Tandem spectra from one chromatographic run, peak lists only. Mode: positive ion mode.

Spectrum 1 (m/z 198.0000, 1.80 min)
84.960	35
156.944	25
157.952	25
159.057	38
171.940	22
174.981	100
178.951	24
180.001	27
181.996	13
188.974	34
194.992	13

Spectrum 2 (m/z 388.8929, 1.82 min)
266.828	24
274.890	31
292.890	26
294.848	23
296.845	24
298.862	26
299.082	27
309.873	25
316.852	39
322.862	23
332.830	25
332.860	24
334.866	39
359.881	26
366.866	29
368.884	23
370.878	31
388.895	100

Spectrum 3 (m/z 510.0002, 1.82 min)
238.950	11
306.874	11
321.974	11
373.450	13
392.939	18
410.134	16
410.846	12
425.127	13
463.827	12
464.877	12
465.876	17
470.293	16
472.833	14
473.331	12
498.493	74
507.500	100
507.839	11
507.987	23

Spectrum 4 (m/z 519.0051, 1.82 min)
216.957	33
246.922	37
295.865	33
369.875	27
392.814	26
430.807	40
444.390	53
448.829	51
458.824	28
467.830	29
485.455	42
493.862	26
498.515	35
498.981	74
504.721	41
507.493	100
508.015	39
519.006	46

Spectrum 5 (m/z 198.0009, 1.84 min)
109.063	19
129.899	3
162.945	15
174.986	22
175.971	17
187.962	19
188.067	4
192.995	21
197.998	100

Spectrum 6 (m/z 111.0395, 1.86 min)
79.020	40
87.004	100
88.023	55
90.960	10
91.936	8
97.027	90
99.947	32

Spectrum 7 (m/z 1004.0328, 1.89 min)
544.725	16
565.972	11
679.706	22
722.716	11
724.213	15
747.447	22
774.029	19
803.098	15
832.291	15
835.615	17
837.690	16
867.261	15
888.594	16
892.403	12
902.031	11
907.596	19
943.981	100
944.988	57

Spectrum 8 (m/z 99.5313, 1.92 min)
81.016	19
87.005	47
88.023	100
97.028	63

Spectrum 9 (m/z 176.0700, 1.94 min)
100.989	4
111.041	4
115.036	4
116.980	4
122.958	5
132.044	3
138.963	13
138.991	5
142.055	11
143.997	4
144.089	4
154.060	17
156.975	38
157.957	3
159.968	8
171.031	3
172.992	2
176.070	100

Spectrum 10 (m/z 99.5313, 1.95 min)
81.014	20
87.885	24
88.024	100
97.028	75

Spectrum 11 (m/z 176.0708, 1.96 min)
117.039	4
124.998	3
131.000	4
131.973	4
132.044	10
133.973	4
138.962	8
139.048	5
140.961	7
145.050	3
154.056	28
156.974	12
157.972	2
158.972	6
165.955	4
173.991	5
176.070	100

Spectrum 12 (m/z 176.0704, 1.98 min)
106.994	4
119.000	2
132.043	8
139.056	2
145.053	3
149.013	2
154.060	12
155.053	3
156.960	2
156.975	2
157.960	3
158.940	3
158.972	4
159.080	4
159.971	4
163.067	3
167.022	3
176.070	100

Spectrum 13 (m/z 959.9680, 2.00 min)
198.049	7
550.816	5
645.209	6
702.648	3
748.862	1
766.616	4
787.667	5
790.660	4
801.322	5
812.370	4
823.653	4
873.957	2
881.326	6
902.761	8
912.963	6
940.471	2
958.009	4
959.970	100

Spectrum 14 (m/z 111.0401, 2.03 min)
84.888	11
87.002	97
90.008	98
97.030	100
100.032	36

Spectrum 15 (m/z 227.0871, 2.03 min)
97.031	13
101.961	5
116.028	8
153.046	15
160.058	20
168.921	11
174.054	21
175.068	15
184.970	35
185.114	7
186.938	16
198.958	17
204.941	16
209.956	11
210.931	6
211.073	15
218.065	18
227.086	100

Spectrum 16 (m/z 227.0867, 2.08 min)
87.042	7
100.993	12
117.036	7
147.050	9
152.042	8
153.052	9
175.061	10
180.030	11
184.965	13
187.031	8
189.044	11
189.067	12
196.057	8
196.143	8
201.042	8
211.076	18
217.947	9
227.086	100

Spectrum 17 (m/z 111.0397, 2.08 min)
88.022	46
88.525	23
98.512	100
99.013	4
99.530	80
99.573	9
105.019	38

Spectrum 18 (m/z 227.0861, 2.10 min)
90.993	10
116.071	10
135.131	8
146.041	17
156.970	9
166.960	10
168.057	9
174.055	8
181.037	5
191.939	6
200.951	11
202.954	12
202.978	13
203.142	9
203.939	10
212.048	14
219.017	13
227.088	100

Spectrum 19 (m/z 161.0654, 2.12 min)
84.959	2
95.026	1
100.990	2
104.030	2
113.036	1
117.039	4
119.001	1
125.987	1
126.045	4
135.051	1
138.047	1
139.052	18
140.051	1
143.996	5
145.019	2
148.055	5
155.026	1
161.065	100

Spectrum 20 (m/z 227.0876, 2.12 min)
87.040	9
103.022	9
116.030	8
125.036	10
131.036	9
133.090	9
145.014	12
147.051	9
153.048	11
160.055	10
161.170	9
167.058	14
167.168	9
181.036	9
194.975	9
207.994	9
211.071	48
227.086	100

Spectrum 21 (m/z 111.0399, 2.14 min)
77.997	6
79.018	100
91.028	63
92.988	39
97.026	39
102.003	38
102.021	39

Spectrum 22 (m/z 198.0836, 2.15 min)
95.083	4
112.988	3
154.058	4
156.973	3
158.965	3
174.979	14
176.069	20
176.973	3
178.962	3
178.985	3
181.039	3
188.980	3
194.983	3
198.084	100

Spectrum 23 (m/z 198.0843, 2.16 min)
84.956	3
128.950	3
134.942	3
137.007	3
145.050	5
152.111	3
154.060	3
162.936	3
166.950	4
174.968	5
174.984	7
176.070	11
178.974	3
187.124	3
189.046	2
193.039	3
194.904	2
198.083	100

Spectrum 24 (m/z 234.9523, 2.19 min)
180.918	8
181.037	11
181.916	10
189.038	6
189.983	6
192.956	11
195.020	8
196.066	13
198.934	27
199.928	8
200.022	6
201.941	11
209.948	10
212.938	9
216.939	16
225.078	8
227.037	7
234.954	100

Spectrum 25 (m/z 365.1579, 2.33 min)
192.938	6
193.945	5
194.914	6
202.948	6
251.081	7
260.113	4
291.107	4
298.019	6
300.168	8
319.385	5
320.177	9
321.122	6
329.907	5
332.858	5
336.883	8
357.875	5
363.163	22
365.158	100

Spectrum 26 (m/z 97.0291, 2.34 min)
78.998	100
89.507	53
95.031	51

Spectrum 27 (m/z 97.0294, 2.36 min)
79.004	100

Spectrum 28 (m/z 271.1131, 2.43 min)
109.030	3
149.038	2
163.025	3
168.053	3
175.059	2
180.053	8
181.063	3
202.070	3
207.057	6
211.081	2
224.066	2
233.068	5
234.952	14
249.097	7
251.081	2
252.969	2
255.098	11
271.112	100

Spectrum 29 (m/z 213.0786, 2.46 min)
84.967	9
133.981	17
135.939	7
147.037	14
154.957	15
168.925	11
172.969	15
178.997	19
182.060	12
184.931	14
187.009	8
194.905	9
194.942	10
196.114	10
200.951	16
202.946	11
205.022	9
213.078	100

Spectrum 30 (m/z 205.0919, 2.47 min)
137.013	1
139.051	5
145.016	1
161.067	5
163.030	1
181.035	1
183.078	23
184.074	4
189.041	2
205.091	100

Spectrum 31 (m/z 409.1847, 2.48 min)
205.092	3
207.055	4
212.920	4
254.864	4
258.853	4
263.075	4
293.125	6
299.907	5
306.901	5
308.355	5
320.894	4
342.865	4
350.889	4
370.885	4
388.888	10
400.942	4
407.190	20
409.183	100

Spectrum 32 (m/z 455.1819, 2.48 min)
159.027	5
189.047	6
228.871	5
231.060	5
233.066	5
277.103	12
321.131	6
333.817	6
336.883	5
359.871	6
365.156	8
382.331	5
409.174	100
410.180	19
411.184	7
436.154	5
439.859	6
453.235	6

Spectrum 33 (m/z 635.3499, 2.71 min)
109.029	13
153.055	18
195.121	8
197.080	10
239.148	9
241.107	36
259.117	26
285.134	22
303.143	29
329.160	9
347.172	44
391.196	63
392.195	14
435.223	100
436.225	26
479.254	27
603.317	9
604.324	14

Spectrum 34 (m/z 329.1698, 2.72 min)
87.044	30
95.050	22
109.028	24
112.078	22
122.087	22
129.051	30
173.081	100
193.066	22
217.101	91
219.080	23
249.112	48
253.052	23
261.132	77
276.911	32
294.919	24
310.909	24
312.932	41
320.100	39

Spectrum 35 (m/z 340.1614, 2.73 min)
173.079	5
177.111	3
215.095	3
219.098	3
228.117	3
239.148	3
241.107	3
259.114	4
259.180	3
293.018	4
302.891	5
310.923	3
311.903	3
319.148	4
320.106	3
330.164	3
338.154	14
340.161	100

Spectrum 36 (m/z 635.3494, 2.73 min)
105.071	16
109.027	30
215.089	15
241.107	63
283.177	25
285.134	48
303.147	42
347.171	55
350.381	15
391.199	65
435.225	100
436.218	19
479.246	38
565.281	45
566.286	32
578.869	17
587.241	16
618.733	16

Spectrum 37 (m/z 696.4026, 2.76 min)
133.085	17
153.054	14
171.067	11
177.110	15
215.090	17
241.108	13
285.131	18
303.143	34
347.171	34
359.164	13
391.197	55
435.222	60
436.225	10
479.251	36
523.272	12
647.346	52
648.357	17
696.402	100

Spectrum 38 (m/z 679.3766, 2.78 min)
153.054	12
197.081	18
241.107	36
259.118	17
285.133	35
303.143	17
329.157	15
347.171	45
391.195	73
392.204	17
435.224	82
436.224	23
479.249	100
480.260	15
523.272	27
524.283	9
647.343	14
648.354	12

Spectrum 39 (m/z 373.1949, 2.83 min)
89.061	14
109.029	19
129.053	48
136.047	10
153.054	22
173.079	64
195.125	13
197.083	17
217.104	64
218.104	12
241.110	18
261.130	100
273.131	11
303.143	12
305.158	48
306.160	11
347.170	21
349.177	13

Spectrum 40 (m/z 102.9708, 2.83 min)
84.961	100
88.024	42
97.029	11
102.971	56

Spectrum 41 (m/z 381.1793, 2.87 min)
160.057	5
161.063	3
173.080	2
182.072	3
189.044	2
207.055	2
219.087	2
233.068	4
234.093	3
246.096	2
251.080	3
268.101	2
277.095	8
349.190	3
359.161	2
365.162	4
365.671	3
381.178	100

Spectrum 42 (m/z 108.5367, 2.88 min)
81.037	18
97.517	22
98.513	100

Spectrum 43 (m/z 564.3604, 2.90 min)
233.909	59
271.927	69
296.832	50
350.408	51
350.698	65
352.877	54
354.370	66
374.833	55
377.067	62
398.860	74
438.104	54
451.771	64
463.165	59
469.469	72
474.321	75
511.154	73
545.825	51
547.323	100

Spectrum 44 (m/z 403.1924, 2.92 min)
133.087	2
160.059	2
173.078	3
182.074	3
189.044	3
207.053	2
217.106	3
233.069	7
251.078	2
261.130	3
277.095	4
305.158	3
321.123	3
349.186	3
381.178	2
381.687	2
387.179	4
403.191	100

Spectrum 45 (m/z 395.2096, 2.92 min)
109.029	25
125.059	14
133.083	19
153.056	26
173.078	83
217.103	87
229.104	15
239.152	17
241.111	20
261.131	94
303.142	15
305.157	100
306.162	14
347.174	19
349.182	68
391.195	23
393.210	17
395.204	16

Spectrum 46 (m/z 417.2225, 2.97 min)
89.060	35
109.030	13
129.055	23
133.085	13
153.056	22
173.078	77
177.110	18
197.085	12
217.105	76
241.108	13
261.130	100
262.149	14
303.139	11
305.158	59
317.161	13
347.170	26
349.185	53
391.194	14

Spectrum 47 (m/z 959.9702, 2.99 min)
299.085	5
337.092	7
533.371	2
552.266	9
602.959	4
650.693	6
658.139	6
738.655	3
748.194	11
766.224	4
780.745	6
821.418	2
829.686	7
850.144	5
856.592	2
922.034	5
957.991	6
959.962	100

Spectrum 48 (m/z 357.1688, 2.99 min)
133.086	5
189.043	5
207.055	3
233.070	4
238.096	4
247.099	4
251.082	4
259.086	2
282.124	7
296.159	3
313.143	5
321.124	3
335.154	14
335.652	6
338.911	3
339.382	3
349.688	4
357.167	100

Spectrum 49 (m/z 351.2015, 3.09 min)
89.060	97
90.061	23
107.072	20
133.087	100
166.091	30
177.116	38
178.122	11
188.102	20
210.117	29
232.132	13
243.121	14
265.160	10
276.905	10
283.178	25
310.094	13
330.894	11
349.188	19
351.202	23

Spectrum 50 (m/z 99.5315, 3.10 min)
79.017	83
80.994	80
97.010	72
97.029	100

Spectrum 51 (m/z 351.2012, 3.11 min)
89.061	26
122.067	30
133.085	100
144.074	26
212.925	34
244.855	28
244.908	28
263.079	29
275.869	24
283.170	25
289.023	37
291.903	25
309.114	24
318.096	30
321.886	26
327.199	29
336.894	35
349.188	64

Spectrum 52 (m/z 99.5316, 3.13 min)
82.011	74
84.775	20
89.504	88
99.532	100

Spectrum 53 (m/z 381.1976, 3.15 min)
89.060	8
133.085	11
177.114	4
188.104	2
189.045	3
193.061	2
207.056	2
210.114	3
218.097	2
233.069	7
251.080	5
262.129	2
263.126	2
277.099	3
359.180	7
359.684	2
373.213	7
381.196	100

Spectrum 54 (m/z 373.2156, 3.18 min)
89.058	100
152.059	60
177.110	45
189.041	51
225.067	47
233.070	84
265.117	56
288.842	51
329.083	46
337.385	59
341.917	58
345.944	52
351.878	67
354.883	62
356.908	53
357.172	86
359.829	76
360.167	86

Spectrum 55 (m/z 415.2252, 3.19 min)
87.042	30
89.060	79
111.044	36
133.085	100
155.070	30
177.109	24
274.132	23
296.156	23
314.857	34
347.166	37
349.187	32
359.880	27
360.860	40
368.886	29
391.192	30
392.188	33
413.209	28
415.221	85

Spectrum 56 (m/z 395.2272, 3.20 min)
89.060	82
90.066	5
91.064	5
124.080	6
133.086	100
134.089	8
144.076	19
166.090	32
177.112	66
178.119	7
188.103	16
210.114	16
221.138	15
222.145	7
232.125	6
283.176	28
393.211	5
395.224	11

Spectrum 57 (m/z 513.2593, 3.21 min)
133.087	13
153.054	7
217.103	5
233.068	10
239.146	9
261.129	7
277.099	8
281.116	4
285.136	5
305.160	6
321.122	5
349.183	12
391.194	6
393.211	11
438.236	5
479.244	5
489.259	5
513.258	100

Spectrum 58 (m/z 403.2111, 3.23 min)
89.062	7
133.086	14
177.111	6
210.113	8
218.100	10
233.067	11
239.148	5
240.108	6
277.094	6
294.902	5
321.129	4
381.195	10
381.702	4
389.846	5
395.220	5
396.234	5
401.208	5
403.209	100

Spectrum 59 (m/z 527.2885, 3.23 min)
89.058	28
109.030	14
133.085	16
177.111	13
217.106	28
241.105	24
261.129	41
305.156	98
306.168	15
327.204	17
339.171	20
349.181	87
393.208	100
417.217	13
437.243	40
457.203	15
479.244	23
481.261	46

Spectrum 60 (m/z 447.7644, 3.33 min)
89.060	31
133.086	100
177.113	59
189.044	17
210.116	10
219.080	13
221.138	12
232.133	22
233.068	9
239.145	14
243.152	10
271.134	10
283.172	22
327.201	10
347.135	9
425.235	11
433.209	23
439.252	10

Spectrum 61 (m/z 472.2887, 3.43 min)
87.055	24
133.087	100
181.044	21
189.045	68
207.053	38
233.067	25
239.152	24
277.099	37
283.173	33
321.127	22
347.175	35
350.679	23
406.818	23
428.849	26
437.233	23
453.201	24
457.893	34
459.893	30

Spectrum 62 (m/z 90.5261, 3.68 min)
79.022	59
88.025	100
90.523	39

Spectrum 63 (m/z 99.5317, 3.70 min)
79.019	47
88.023	100
88.124	9
95.019	10
97.028	45

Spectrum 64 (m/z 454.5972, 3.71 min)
89.060	59
124.082	9
133.086	100
144.077	9
155.099	5
166.093	5
177.113	65
178.119	5
188.103	8
199.123	9
221.138	19
239.151	9
283.176	10
327.202	8
349.188	8
393.209	6
437.237	10
452.909	12

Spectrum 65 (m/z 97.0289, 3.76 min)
79.014	100

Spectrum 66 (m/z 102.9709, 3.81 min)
84.959	100
88.024	56
90.021	26
97.030	26
102.972	24

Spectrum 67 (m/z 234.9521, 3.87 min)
184.941	11
185.902	6
198.938	19
200.950	14
204.943	8
205.941	7
216.938	12
217.023	6
234.950	100

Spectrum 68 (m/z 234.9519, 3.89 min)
164.931	18
175.933	14
198.927	10
210.990	17
216.944	41
234.951	100

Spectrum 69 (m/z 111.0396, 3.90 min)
79.018	42
99.012	100
102.032	53
105.014	37

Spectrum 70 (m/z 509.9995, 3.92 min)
89.062	16
246.920	16
340.971	13
347.133	15
369.847	14
432.813	13
433.942	17
451.487	20
453.940	14
486.800	13
489.491	25
491.219	15
492.821	15
497.262	13
498.495	61
500.487	15
507.496	100
507.985	17

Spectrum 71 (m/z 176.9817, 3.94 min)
92.961	2
123.950	9
130.965	8
133.069	7
140.963	10
158.002	9
158.970	23
174.965	10
176.981	100

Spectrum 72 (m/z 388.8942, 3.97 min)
164.927	13
174.975	12
305.837	12
311.886	14
314.848	19
316.849	20
318.842	15
334.878	13
338.886	13
350.880	16
351.413	14
352.876	25
361.878	16
368.877	20
369.883	12
370.877	37
386.889	30
388.893	100

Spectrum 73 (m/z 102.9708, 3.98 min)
78.949	5
78.969	10
79.016	8
84.960	31
88.022	39
97.029	100
97.057	8
102.971	17

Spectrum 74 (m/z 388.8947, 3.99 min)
123.120	9
226.977	10
272.890	10
284.859	10
290.894	11
310.914	12
314.847	18
316.848	14
335.355	14
352.869	10
352.897	14
362.964	11
368.883	11
370.885	57
378.401	9
386.905	14
387.288	12
388.895	100

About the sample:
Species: Homo sapiens
Mass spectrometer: maXis
Study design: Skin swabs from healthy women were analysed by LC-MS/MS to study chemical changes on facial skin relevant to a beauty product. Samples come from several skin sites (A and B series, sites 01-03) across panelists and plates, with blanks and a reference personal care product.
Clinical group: healthy
Material: facial skin swab
Method: C18 reverse phase, ESI positive, maXis
Extract: ethanol-water 1:1
Title: Shiseido skin samples
